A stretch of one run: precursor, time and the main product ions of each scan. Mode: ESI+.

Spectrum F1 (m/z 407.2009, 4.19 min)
101.0694 124
123.0474 173
147.1135 173
151.0405 150
159.1199 109
195.1381 105
201.0600 188
210.0683 128
213.9924 105
220.1296 131
222.0621 184
229.0446 150
231.1398 169
257.0459 101
259.9511 192
282.1102 158
286.1125 161
287.0525 128
294.1264 124
301.0930 101
313.3020 143
319.0956 139
331.1932 165
339.1329 116
346.1586 146
373.2308 120
376.1929 143
377.2708 169
385.1086 192
387.1540 120
389.1892 120
391.2370 154
399.4053 184
405.1839 192
405.2151 169
407.2041 999

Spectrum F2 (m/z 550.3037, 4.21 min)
127.1118 520
137.0573 447
165.0873 427
177.1107 416
187.0740 500
221.1434 458
235.0322 437
243.1567 479
265.1532 604
279.1460 375
291.0962 416
309.1725 416
317.1607 500
322.1746 572
323.1077 447
339.7047 500
371.1105 458
374.9507 500
393.1411 406
408.2200 458
417.1311 437
417.1718 697
434.8144 531
441.1373 406
457.1613 416
496.9866 489
508.0200 479
533.3237 999
535.9008 385
539.6163 375
540.6802 541
547.2067 406
547.6491 520
547.8867 437
547.9473 447
548.2641 406

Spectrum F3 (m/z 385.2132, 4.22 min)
124.0828 539
139.0378 539
167.1035 447
179.1135 434
185.0460 920
189.0364 696
192.0834 420
229.9400 631
234.8857 434
235.0932 486
243.1256 512
250.0955 500
266.0939 420
271.9733 683
276.0686 407
279.8914 617
283.1574 512
291.0962 368
305.0742 407
306.0831 420
306.2294 512
319.0955 473
332.0811 381
335.2222 999
346.1362 617
346.1621 460
347.2109 552
348.2278 539
350.1879 539
351.2688 552
358.1360 500
366.2532 381
367.2747 460
369.1232 394
369.1959 473
383.1967 526

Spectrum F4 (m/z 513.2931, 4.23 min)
133.0911 713
162.0962 699
166.0862 870
177.1101 785
179.0629 613
187.0985 999
215.9036 756
221.1524 642
236.0708 642
254.1438 656
273.1551 756
276.1546 785
309.0921 599
309.1866 785
312.1087 727
316.8418 699
331.8526 671
357.1381 585
383.7542 785
385.2294 799
479.2530 827
495.2798 656
495.3286 642
505.9480 599
509.4611 642
509.9643 599
510.2697 713
510.7017 613
511.2539 771

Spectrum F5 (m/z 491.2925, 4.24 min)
131.0076 465
137.0698 569
147.0796 476
156.8284 395
193.0888 476
209.1173 523
210.0855 395
222.7655 488
243.1493 999
248.1635 511
255.0266 395
271.1697 395
275.1368 616
279.1127 488
294.8504 802
295.1033 418
319.1061 453
328.1755 407
331.2148 500
352.1796 407
377.2087 418
379.1982 604
381.0842 453
402.1225 569
423.2181 418
433.9516 418
435.2047 511
447.7291 604
454.2849 407
461.1703 511
473.2330 534
475.1704 430
475.4915 465
476.2817 430
484.6799 453
489.2168 476

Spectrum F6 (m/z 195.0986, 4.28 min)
113.9642 395
149.1239 83
159.1174 173
161.0619 187
170.1533 270
181.1036 326
189.0474 180
195.1002 999

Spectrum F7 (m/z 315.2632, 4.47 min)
93.9229 168
99.9758 157
144.1255 67
149.0608 175
168.0825 160
171.0969 134
198.0597 157
198.1942 175
205.1368 209
212.2012 999
213.2069 149
219.0352 112
237.1513 34
261.1720 138
269.1184 250
276.1775 97
276.7898 63
277.1939 157

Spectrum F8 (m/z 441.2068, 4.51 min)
113.0967 132
114.8774 99
135.0522 99
161.0562 209
175.1032 126
181.1220 99
193.0886 156
195.1378 129
197.0749 110
225.1570 107
226.0419 104
235.0655 107
250.1455 145
261.1043 283
263.1118 137
316.1969 104
323.2183 74
329.2035 115
347.1956 99
351.0148 110
360.2177 55
369.1495 58
370.1023 102
375.1012 91
387.1573 71
388.2350 118
407.1786 118
407.3032 115
409.2617 91
423.1357 91
427.1910 60
427.2933 82
429.0807 107
438.2196 82
439.1951 96
441.2108 999

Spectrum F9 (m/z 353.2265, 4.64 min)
83.0015 220
105.0680 65
149.0923 120
155.1034 195
158.1022 185
191.1164 185
210.0192 195
223.0924 225
238.9972 165
254.0740 135
267.1176 185
271.0911 135
295.0999 155
299.1035 200
340.6629 155
347.3593 160
351.2102 155
351.6570 55
353.2282 999

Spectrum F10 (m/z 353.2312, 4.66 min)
99.0407 285
117.0293 319
127.0759 369
155.1381 311
161.1903 185
203.0629 210
205.0560 193
245.0629 294
273.1463 193
293.1927 143
304.2126 462
307.9768 252
309.0710 252
310.9564 327
311.1074 311
331.1097 260
336.2214 336
338.2645 243
346.1991 520
350.6908 386
351.1681 294
351.2185 688
353.2283 999

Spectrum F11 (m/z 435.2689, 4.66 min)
101.0574 303
122.8443 295
149.0972 319
167.0263 319
169.0620 385
178.0629 426
242.2202 246
246.0141 418
251.0501 352
251.1667 336
252.0160 303
277.0549 246
283.3516 360
291.1844 237
299.0759 237
307.1879 254
311.0933 237
320.1771 319
331.1097 368
347.2183 631
357.0821 295
365.2255 344
371.1871 336
377.8197 270
389.1889 246
395.3660 246
399.2261 303
403.2607 344
415.3079 270
417.2246 237
417.2614 327
421.1978 303
430.8393 344
433.1909 639
433.2496 999

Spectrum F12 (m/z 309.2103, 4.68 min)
82.9797 553
114.0237 500
123.0849 606
133.1026 500
139.0717 749
151.0012 357
170.0130 339
175.1508 713
195.1034 999
199.1397 624
207.1447 464
207.9906 678
211.1282 410
215.1117 784
235.1328 642
249.1929 428
251.1289 553
257.1510 660
267.1371 375
271.0714 678
276.8661 749
291.1912 589
304.1744 357
307.2646 589

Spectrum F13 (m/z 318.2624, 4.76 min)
111.0802 379
161.0462 500
163.0783 453
164.1067 407
174.9664 314
205.1305 999
209.0856 370
236.1074 518
262.0928 46
279.2390 490
281.2047 462
296.1469 204
299.0001 416
301.1936 620
303.2274 120
316.2611 398

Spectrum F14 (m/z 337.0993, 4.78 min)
133.1050 212
149.0584 200
160.9428 229
172.9034 35
180.9911 294
182.0557 253
191.0670 300
222.9825 194
223.0658 135
225.1186 270
227.1269 229
251.1606 194
253.0821 153
262.2188 276
273.1630 235
279.2027 194
295.1992 200
307.0521 29
315.1190 188
318.9641 165
319.1774 112
319.2236 276
321.2395 170
321.7498 159
323.7701 259
330.9108 182
335.1830 241
335.2245 294
337.1032 999

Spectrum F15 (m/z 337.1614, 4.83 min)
91.0577 595
91.1052 138
107.0831 478
109.0965 542
124.1383 128
133.9491 489
151.0625 521
154.9821 308
156.9482 414
183.0965 372
191.1385 117
203.2049 393
231.1762 351
232.0819 457
232.1456 457
235.1086 446
252.1932 106
269.0992 351
269.1352 606
274.9192 361
281.1717 404
285.2883 414
299.1656 383
301.9744 330
304.2510 287
313.1365 202
314.1623 510
315.1437 478
317.2070 425
319.2343 276
331.2477 436
335.1785 457
335.2174 999

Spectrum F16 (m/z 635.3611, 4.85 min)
124.9379 608
157.1178 536
222.1245 449
225.1157 507
229.1350 637
243.1569 550
252.1932 507
271.0225 883
305.1440 681
309.2078 840
315.7058 898
327.1094 507
327.1706 666
337.1639 507
337.2407 507
341.0563 579
353.2078 695
363.1785 579
365.1183 550
367.1225 666
373.2226 637
379.2063 579
405.2019 608
414.2584 826
425.1738 521
433.2640 623
445.1516 507
459.2621 536
589.8636 536
591.3051 637
619.3029 493
620.8641 521
632.3704 999
633.3270 855
633.3842 579
633.8245 463

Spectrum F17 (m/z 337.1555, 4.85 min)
105.8714 308
121.0641 197
147.0773 175
163.2081 191
181.1572 229
184.1052 218
195.0965 234
199.0416 239
200.0904 149
200.2030 159
204.0144 244
214.0973 244
217.1191 218
217.1661 213
225.1575 255
229.1411 260
235.0903 244
263.0090 276
274.2497 250
277.2142 181
293.2908 218
297.1517 181
312.1371 159
317.2177 175
319.1846 80
335.1307 175
335.1800 999
335.2272 388
337.1584 181

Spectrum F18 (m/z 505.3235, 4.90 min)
150.0563 547
159.1174 643
179.0017 452
185.0867 602
209.1231 588
211.0936 630
237.0994 465
263.1283 643
267.1437 835
269.0175 479
276.0256 493
276.1017 602
284.2537 493
285.7354 684
305.1229 780
307.1531 438
322.1854 520
329.1642 602
337.8804 493
345.1002 452
361.1859 520
392.1828 506
398.1691 506
409.4314 657
423.2551 506
434.1549 671
435.2670 479
437.2125 602
463.1258 493
467.0575 465
474.5763 671
480.2166 821
485.0043 534
487.3434 684
490.1903 698
503.3013 999

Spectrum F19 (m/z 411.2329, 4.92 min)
107.0933 807
113.8644 807
131.0509 999
143.1119 786
149.0899 893
183.0991 255
204.1678 106
209.1116 893
211.1311 893
230.0879 744
247.0892 765
261.0982 680
267.9217 446
293.8601 276
301.1724 659
319.1203 680
331.8236 127
333.1955 956
335.2107 701
353.2188 935
357.0596 638
369.2647 765
373.1339 722
373.2800 871
375.2476 638
391.8163 595
409.1938 531
409.2345 765
409.2523 722

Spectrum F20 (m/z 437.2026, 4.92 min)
107.0872 369
116.8872 279
143.0905 279
159.1123 434
178.9911 352
191.0696 352
195.0963 385
205.1216 418
208.1371 360
225.0200 295
235.0871 311
243.1319 319
247.0767 328
248.7596 360
257.9720 336
293.2259 311
309.1621 262
330.1508 287
330.1761 279
345.2333 303
357.1724 295
375.2360 328
383.2164 262
399.1347 319
400.1215 262
403.1769 262
417.2206 270
417.2613 369
418.1440 279
418.2295 270
426.7386 459
427.1869 262
428.8463 352
434.4784 344
435.2150 279
435.2614 999

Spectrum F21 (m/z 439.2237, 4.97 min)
117.0552 396
193.0889 307
203.1397 376
205.0202 524
215.0915 386
221.1496 406
226.0543 534
236.1413 326
255.1158 237
301.1000 198
309.1308 366
344.0918 376
347.8939 534
350.0839 247
352.1276 415
369.1503 297
373.1765 366
376.2123 475
379.7219 99
383.1972 583
393.1730 406
403.2011 287
419.1909 188
436.2104 326
437.2408 999
437.2886 307
439.2301 969

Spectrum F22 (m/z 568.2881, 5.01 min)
171.0945 407
177.1109 327
230.1394 389
265.1761 336
271.2716 371
286.1395 354
287.1066 451
291.1610 371
300.7514 354
307.1464 310
312.8831 345
315.0802 433
331.1101 292
344.9711 539
347.1667 283
350.1287 336
350.1733 389
352.1650 371
371.1470 504
397.1335 433
397.2168 371
401.2054 327
405.3102 283
420.2348 513
422.2201 283
427.7263 336
458.9509 345
466.0949 398
475.9304 283
480.6925 380
522.1498 336
554.2696 477
558.1468 371
565.2828 318
565.3715 999
566.3737 283

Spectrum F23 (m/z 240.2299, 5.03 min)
109.1000 175
110.9021 147
153.0160 138
163.0699 110
170.0054 135
174.1120 141
179.0391 100
183.1800 132
191.1220 169
195.1215 125
197.2010 113
221.1614 116
223.1669 125
240.2329 999

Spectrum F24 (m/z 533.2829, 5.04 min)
122.9481 589
137.1305 839
147.0459 642
153.0849 571
163.1496 589
185.0976 910
203.1368 624
261.1208 713
271.0716 571
275.0874 696
280.1513 642
284.1028 606
288.9982 820
318.2180 696
320.1845 892
333.1848 624
351.0863 660
358.1362 785
387.2402 696
399.2303 571
401.2212 820
419.2764 660
423.1856 660
431.2611 731
433.2432 963
440.2310 999
445.1892 624
450.1331 785
457.3488 571
497.3153 571
499.2791 713
517.1678 767
519.3336 696
531.2347 892
531.2820 660
531.3677 981

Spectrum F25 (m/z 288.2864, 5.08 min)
96.0158 166
106.0885 131
110.9754 80
138.9825 98
139.1468 95
143.1809 137
153.1316 158
165.0796 89
177.1028 80
183.0721 134
197.0499 172
205.8091 27
209.1605 113
213.0441 125
216.9019 152
247.1235 128
249.1049 83
271.1893 199
273.2154 104
286.3050 119
288.2900 999

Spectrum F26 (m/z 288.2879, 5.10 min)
106.0859 72
114.0917 43
124.9979 43
131.9547 55
131.9753 51
153.0972 62
159.8916 52
163.1521 49
167.1421 40
175.0455 38
181.1625 47
183.0641 38
184.9946 39
195.1464 44
203.9943 51
209.0138 40
215.0534 42
217.1102 49
218.1937 39
233.0287 38
244.0638 37
246.1390 106
247.0986 39
249.1615 40
254.2525 55
257.2372 43
263.9005 42
266.0699 53
267.1144 47
268.2802 49
271.1876 71
272.2623 41
273.2188 35
275.7645 43
286.2891 41
288.2906 999

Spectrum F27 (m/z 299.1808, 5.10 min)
81.1031 61
110.1049 151
122.1021 127
146.9807 113
156.0940 135
159.0772 121
171.1282 143
179.1162 121
199.0583 116
200.8088 36
214.1554 85
219.2563 17
232.0969 99
240.2315 999
241.2266 110
242.7441 88
243.0108 91
243.8773 39
244.2473 96
251.1668 135
257.2503 223
258.2470 102
260.2467 121
261.0178 99
261.0693 17
275.2524 69
276.0785 69
276.9357 149
281.2049 94
282.9532 118
299.1823 826

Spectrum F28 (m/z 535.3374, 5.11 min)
165.0976 426
184.0738 494
192.1138 572
203.1055 662
209.1231 460
213.0529 426
213.1110 449
227.1267 426
236.1595 494
237.1791 561
243.2063 483
253.1865 516
305.1889 483
331.0518 572
333.1969 438
352.1498 415
353.1140 662
369.6779 505
377.1585 505
377.2551 460
409.1656 494
419.2395 471
423.2714 415
436.4388 527
449.2381 415
459.2404 460
476.2687 505
477.3031 415
483.2044 438
508.7965 662
511.2012 651
518.3243 550
521.0356 550
532.7126 438
533.2181 460
533.3135 999

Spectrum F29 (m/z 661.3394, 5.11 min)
112.9932 643
147.1448 660
190.1519 965
213.1197 423
225.0737 525
271.1468 779
273.8310 508
287.1873 474
295.2231 847
306.0867 457
322.1032 999
332.0992 847
366.2342 525
367.1642 660
373.2031 847
385.1787 830
416.1359 948
421.2388 660
425.2146 474
428.7515 830
435.3085 880
440.2391 626
444.2782 559
467.2425 643
471.2262 491
525.8571 474
535.3067 559
547.3139 610
550.7042 999
561.2446 542
563.6283 898
584.1971 457
598.2994 796
599.3855 474
649.4180 745
653.3599 440

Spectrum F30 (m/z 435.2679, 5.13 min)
149.1046 360
173.0946 250
223.1432 110
233.0810 264
245.0600 154
245.1473 367
261.1628 184
269.1026 360
271.0193 44
271.0946 455
279.1529 250
293.1512 316
306.3133 206
307.1534 213
333.1740 228
335.1804 463
338.0124 147
384.3007 242
391.2378 250
399.2265 301
414.8218 294
415.1380 287
415.1664 198
415.2426 309
415.3124 301
417.2641 382
433.2285 330
433.2412 698
433.7365 162
435.2714 999

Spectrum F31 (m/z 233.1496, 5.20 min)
135.0455 327
233.1495 999

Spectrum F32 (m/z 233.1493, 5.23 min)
106.9842 775
112.0368 827
135.0639 689
136.0534 912
185.0786 999
193.9666 671
201.0769 878
201.9952 827
217.0633 689

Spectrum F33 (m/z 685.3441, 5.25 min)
165.0924 485
175.1138 314
187.1420 438
201.1501 409
211.0876 333
321.1750 438
332.0954 409
337.2532 428
357.1835 400
367.2097 371
369.1727 314
419.2515 504
445.2014 371
449.2547 323
467.1217 342
467.1992 323
471.2173 447
491.1952 323
498.2295 485
519.0292 371
520.2633 323
530.2208 333
546.2431 352
597.2819 323
609.3127 352
623.3156 333
626.2856 380
639.3130 457
645.1994 342
661.4019 409
663.3176 371
681.8634 580
682.3735 504
683.2126 371
683.4219 999
685.3460 932

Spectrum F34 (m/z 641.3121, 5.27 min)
125.0957 468
171.1418 372
194.0938 510
211.0413 446
223.0595 361
231.1485 478
289.1364 383
291.1129 436
292.8644 531
300.8854 500
316.0059 340
335.1093 446
343.8328 478
369.9722 521
379.2831 468
391.1858 319
393.6658 595
395.2193 361
423.1972 330
425.2387 372
448.2004 393
449.2418 425
470.2713 361
476.7852 627
489.6831 330
506.2311 404
555.3185 340
567.2814 404
577.3040 340
585.2648 404
623.2805 468
623.3550 330
638.3318 436
638.3922 500
638.8398 414
641.3119 999

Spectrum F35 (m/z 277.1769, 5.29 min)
148.0393 317
149.0266 672
168.9868 279
175.1585 259
175.9734 269
189.0499 490
193.9691 346
202.0911 480
211.9816 423
221.0546 394
222.0855 528
229.9911 365
233.1470 336
237.1359 115
259.0789 442
275.1200 365
277.1783 999

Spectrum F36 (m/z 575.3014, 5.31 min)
122.0361 293
125.0580 385
153.0965 270
189.1130 234
194.1023 197
199.0987 192
204.9477 192
209.0857 220
213.1171 399
220.8891 229
227.1250 999
228.1335 215
231.8059 243
245.1367 243
246.1483 243
247.1392 225
257.1925 202
369.1856 445
370.1908 215
384.2066 238
387.1973 903
389.1732 206
394.6777 238
397.2180 358
401.2140 362
415.2251 225
493.2616 234
521.0673 234
521.2845 325
530.9592 293
539.2848 687
540.2655 211
557.0699 202
557.2960 820
558.3041 321
573.2753 353

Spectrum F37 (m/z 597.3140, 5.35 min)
118.8688 410
171.1100 673
189.0392 463
223.1281 410
241.1528 494
261.1658 536
267.1609 421
288.1798 410
307.6766 410
309.2077 431
311.2830 410
323.1866 442
335.1749 726
336.1449 473
339.0888 473
415.2188 399
439.1457 410
443.3475 515
457.1662 452
460.6919 526
460.8029 473
461.1961 599
463.2072 410
464.8021 442
524.4350 410
554.1942 452
577.2665 431
580.3119 452
594.2830 599
594.3432 463
595.2740 999
595.3325 442
595.3869 736
595.5083 431
595.5909 452
595.8046 410

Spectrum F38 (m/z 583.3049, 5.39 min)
99.0428 818
125.0959 799
135.0501 654
175.1167 708
183.0267 799
193.0917 999
211.1139 799
213.1140 799
227.9465 999
245.1409 763
261.1112 600
291.9425 836
355.1330 799
365.1002 491
387.2520 781
390.1872 872
395.2001 563
397.2335 654
401.2173 745
415.2271 963
427.2529 527
433.3053 890
451.2274 727
499.2302 618
538.3829 854
542.3247 618
549.2902 472
559.8453 618
560.3022 963
560.6415 654
564.2950 545
569.2988 563
579.3344 509
580.3275 636
581.2762 672
581.3528 527

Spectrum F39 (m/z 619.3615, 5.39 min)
107.0522 363
121.1035 424
125.0937 726
168.9172 504
170.9773 353
213.1227 394
219.0885 353
227.1898 343
240.9737 353
244.1727 414
252.1205 404
257.1544 414
267.1210 373
268.1891 323
275.0908 353
279.1927 343
331.1679 353
337.4014 353
346.9145 444
352.1798 504
368.1719 484
377.2321 494
379.1326 666
387.2363 404
389.2363 383
401.2332 414
431.2570 333
488.8914 343
512.6650 363
529.3198 394
583.3174 424
597.4626 373
598.0466 555
601.3713 363
617.3184 717
619.3539 999

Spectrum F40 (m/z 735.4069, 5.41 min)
109.1026 191
141.0881 149
165.0950 217
175.0744 202
195.0991 153
228.2649 141
243.1721 141
251.1667 126
317.1535 153
331.2039 122
334.8432 149
343.1322 156
352.9307 168
356.1724 172
371.1104 156
389.2517 122
393.2318 103
423.2385 130
428.1705 130
459.2574 229
464.2399 122
471.2779 244
570.7049 164
591.2706 103
591.3190 141
650.3158 111
659.3613 133
661.4737 137
691.8474 118
699.4539 126
714.4511 133
715.8563 175
732.2977 141
732.3895 126
733.4378 118
735.4122 999

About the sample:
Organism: Homo sapiens
Mass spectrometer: maXis
Preparation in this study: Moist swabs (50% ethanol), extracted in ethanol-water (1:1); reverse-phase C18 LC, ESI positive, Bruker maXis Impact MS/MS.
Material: skin swab
Dataset: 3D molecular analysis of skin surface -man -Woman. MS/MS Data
